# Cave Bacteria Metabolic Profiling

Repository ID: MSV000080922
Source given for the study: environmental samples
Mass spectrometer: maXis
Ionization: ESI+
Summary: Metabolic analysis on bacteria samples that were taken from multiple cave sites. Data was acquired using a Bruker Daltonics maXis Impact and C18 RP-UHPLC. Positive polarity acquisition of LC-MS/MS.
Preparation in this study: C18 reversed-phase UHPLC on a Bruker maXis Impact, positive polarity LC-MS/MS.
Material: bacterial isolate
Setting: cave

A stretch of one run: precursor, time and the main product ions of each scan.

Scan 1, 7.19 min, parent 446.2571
peakList <- data.frame(masses = c(91.0492, 97.0651, 100.0407, 108.0811, 118.0443, 137.1079, 156.9797, 162.1004, 163.1253, 163.1495, 164.1213, 165.1378, 176.1161, 178.1241, 179.1578, 181.1366, 184.8992, 190.1352, 191.0774, 191.1422, 193.0884, 197.1118, 204.1493, 205.1488, 206.1637, 207.1685, 232.1427, 233.1441, 243.0040, 250.1542, 251.1549, 251.2941, 285.1330, 293.2114, 323.2335, 327.2069),
  heights = c(32, 42, 50, 31, 32, 44, 34, 35, 221, 47, 56, 226, 113, 32, 31, 32, 33, 69, 34, 54, 36, 76, 201, 46, 673, 139, 76, 38, 37, 1000, 134, 33, 36, 34, 33, 32))

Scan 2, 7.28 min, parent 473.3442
peakList <- data.frame(masses = c(104.0058, 119.0875, 140.0704, 141.9753, 168.0336, 173.1294, 174.0751, 174.1066, 175.0468, 181.0970, 185.0505, 220.1793, 230.1067, 235.1360, 264.1680, 264.2241, 265.1878, 265.9750, 288.2461, 298.1434, 299.0570, 299.1996, 303.2204, 309.1541, 319.1099, 325.2215, 327.2607, 331.9448, 341.2109, 375.2459, 408.3065, 419.2516, 431.2162, 455.0267, 464.2101, 473.3430),
  heights = c(85, 74, 63, 52, 67, 58, 60, 74, 59, 69, 79, 84, 55, 81, 214, 94, 51, 60, 59, 76, 55, 66, 58, 60, 77, 63, 57, 58, 59, 64, 59, 56, 64, 65, 70, 1000))

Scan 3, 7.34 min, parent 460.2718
peakList <- data.frame(masses = c(85.0461, 110.0740, 116.0657, 122.0755, 123.0901, 125.0718, 162.0963, 164.1235, 164.9278, 165.1419, 175.1100, 176.1119, 180.1300, 183.1465, 187.0515, 204.1497, 206.1639, 207.1724, 211.1253, 221.1704, 232.1469, 247.2019, 250.1557, 251.1595, 252.1636, 256.1446, 263.1957, 323.2567, 324.2079, 327.2320, 345.2409, 353.1551, 378.9548, 403.1935, 421.2729, 424.4243),
  heights = c(82, 79, 89, 86, 120, 78, 92, 75, 74, 114, 87, 97, 113, 82, 88, 190, 883, 89, 174, 71, 105, 75, 1000, 346, 71, 78, 73, 136, 76, 83, 237, 74, 76, 93, 82, 73))

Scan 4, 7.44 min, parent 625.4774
peakList <- data.frame(masses = c(289.9427, 327.2288, 328.2346, 331.9510, 353.9530, 393.9706, 413.9743, 415.9719, 455.9885, 475.9941, 477.9877, 478.9861, 540.0047, 541.0104, 558.0140, 559.0209, 622.0287, 623.0309),
  heights = c(25, 89, 21, 34, 21, 30, 35, 25, 39, 43, 77, 31, 181, 61, 43, 24, 1000, 571))

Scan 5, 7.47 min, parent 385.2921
peakList <- data.frame(masses = c(139.1215, 140.9964, 157.0818, 191.0416, 194.1034, 197.1253, 215.1432, 221.0818, 237.0909, 251.0448, 267.1562, 268.0765, 269.0573, 272.1572, 285.1060, 286.0399, 287.0796, 293.0513, 293.0922, 296.1081, 304.1487, 305.8671, 306.1488, 306.9701, 320.0338, 324.3250, 326.1469, 327.2252, 328.2358, 330.3135, 334.0486, 345.2379, 348.2339, 357.2083, 363.2141, 385.2897),
  heights = c(85, 115, 83, 90, 108, 81, 216, 95, 90, 97, 79, 88, 112, 88, 88, 86, 95, 79, 108, 108, 83, 126, 113, 103, 110, 194, 95, 401, 139, 88, 85, 131, 122, 92, 119, 1000))

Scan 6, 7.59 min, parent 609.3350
peakList <- data.frame(masses = c(89.0609, 140.0702, 178.2141, 220.9989, 240.9844, 248.0774, 251.1141, 283.1591, 283.2594, 285.1192, 301.1434, 305.1442, 305.2067, 307.0081, 311.1898, 313.2094, 315.0177, 321.2383, 322.2312, 327.2303, 328.2339, 329.2393, 341.2116, 343.2278, 364.8939, 387.2137, 389.1797, 393.1503, 413.2209, 425.1324, 439.2730, 494.1641, 552.2764, 567.7708, 595.3024, 609.3336),
  heights = c(115, 76, 80, 86, 74, 75, 76, 70, 67, 88, 91, 82, 82, 71, 71, 116, 75, 110, 72, 191, 126, 181, 83, 86, 74, 87, 75, 79, 72, 71, 79, 70, 71, 84, 71, 1000))

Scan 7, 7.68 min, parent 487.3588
peakList <- data.frame(masses = c(82.9474, 108.0459, 142.9432, 144.0671, 167.0867, 177.1412, 185.0072, 196.1275, 210.1173, 217.0630, 226.0062, 241.1575, 244.8385, 249.8780, 260.1237, 264.1562, 274.0719, 279.0369, 279.1066, 279.1664, 284.2642, 285.0691, 321.2332, 322.2565, 325.2285, 327.1924, 327.2319, 328.2359, 341.9566, 353.1885, 384.2704, 393.7539, 422.2197, 425.1287, 485.2002, 487.3578),
  heights = c(46, 36, 52, 56, 39, 39, 80, 39, 43, 39, 37, 57, 33, 42, 41, 33, 39, 39, 41, 65, 36, 39, 36, 36, 43, 37, 38, 45, 52, 51, 37, 40, 42, 35, 34, 1000))

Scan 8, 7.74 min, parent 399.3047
peakList <- data.frame(masses = c(82.0069, 114.0890, 115.9613, 116.9754, 117.9621, 119.0853, 131.0708, 135.9535, 154.0571, 161.0956, 170.1272, 173.0329, 185.0964, 192.1807, 206.9741, 211.0750, 214.0919, 233.1257, 239.0384, 245.9439, 254.0998, 264.0593, 283.2664, 299.1910, 305.9783, 311.2792, 326.2833, 331.9484, 338.2871, 353.8239, 361.1940, 365.2056, 381.2251, 391.0292, 397.2792, 399.3041),
  heights = c(97, 81, 220, 92, 120, 90, 93, 83, 113, 93, 79, 79, 95, 86, 120, 86, 102, 194, 79, 83, 102, 99, 95, 99, 93, 102, 97, 178, 81, 81, 92, 92, 97, 92, 92, 1000))

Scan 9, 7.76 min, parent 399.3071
peakList <- data.frame(masses = c(95.0835, 115.9651, 117.9548, 124.9339, 125.9915, 126.9572, 131.9803, 136.9682, 145.0110, 155.0480, 173.9597, 175.0809, 184.8774, 189.1669, 196.0300, 202.9955, 204.9230, 215.0207, 227.0683, 239.0968, 259.1947, 267.2179, 271.9469, 292.8403, 295.1992, 296.2927, 297.2104, 303.1891, 310.9285, 311.1844, 337.9901, 339.9818, 345.2420, 380.2751, 397.3474, 399.3079),
  heights = c(89, 124, 86, 76, 121, 83, 102, 107, 78, 106, 89, 121, 93, 91, 81, 78, 89, 74, 96, 81, 93, 93, 81, 78, 86, 172, 91, 86, 78, 79, 76, 119, 101, 107, 76, 1000))

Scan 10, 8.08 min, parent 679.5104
peakList <- data.frame(masses = c(109.1023, 135.0789, 162.9021, 163.0797, 213.0666, 233.1319, 244.0865, 284.9450, 287.2346, 295.2195, 305.2419, 306.2458, 307.2559, 321.2298, 327.2329, 328.2360, 336.2175, 348.3194, 349.2610, 351.2494, 352.2510, 353.2752, 355.2088, 377.3313, 378.2755, 400.2692, 419.2517, 419.8787, 430.2798, 444.1866, 483.7650, 501.5893, 524.4911, 537.4888, 560.6375, 677.4730),
  heights = c(56, 39, 40, 44, 47, 34, 44, 38, 39, 32, 51, 56, 33, 33, 49, 34, 34, 36, 48, 1000, 163, 147, 40, 32, 38, 32, 34, 36, 32, 37, 41, 37, 36, 48, 44, 70))

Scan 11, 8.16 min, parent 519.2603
peakList <- data.frame(masses = c(151.0058, 152.0261, 158.0400, 185.1020, 208.9062, 211.1416, 251.0463, 253.0555, 266.0951, 267.9498, 270.1441, 272.1997, 273.1417, 295.1070, 296.1391, 302.1382, 305.2385, 307.1121, 308.1128, 326.0862, 327.1926, 336.0099, 342.1848, 349.2773, 351.2464, 362.4042, 363.1696, 364.1742, 381.1052, 419.8504, 420.2400, 428.2332, 428.3113, 514.7181, 517.3781, 519.2604),
  heights = c(65, 66, 91, 74, 72, 106, 155, 69, 94, 87, 95, 72, 77, 75, 89, 68, 71, 211, 75, 80, 83, 84, 91, 80, 192, 80, 210, 211, 78, 75, 78, 78, 75, 75, 89, 1000))

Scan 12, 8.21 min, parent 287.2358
peakList <- data.frame(masses = c(93.0689, 94.0784, 95.0875, 105.0719, 119.0864, 121.1059, 123.0835, 133.1036, 135.0774, 135.1184, 139.1146, 141.0696, 142.0748, 143.0837, 147.1177, 149.1453, 151.1117, 153.0719, 161.0965, 171.1177, 173.1334, 177.1255, 178.1241, 179.1124, 185.1374, 203.1442, 205.1558, 213.1671, 233.9004, 244.1860, 245.1850, 255.7439, 269.2267, 270.2281, 285.2183, 287.2324),
  heights = c(263, 135, 115, 248, 113, 138, 238, 156, 133, 220, 206, 186, 135, 190, 256, 136, 131, 123, 238, 205, 116, 138, 161, 120, 143, 143, 166, 163, 188, 158, 191, 133, 126, 160, 414, 1000))
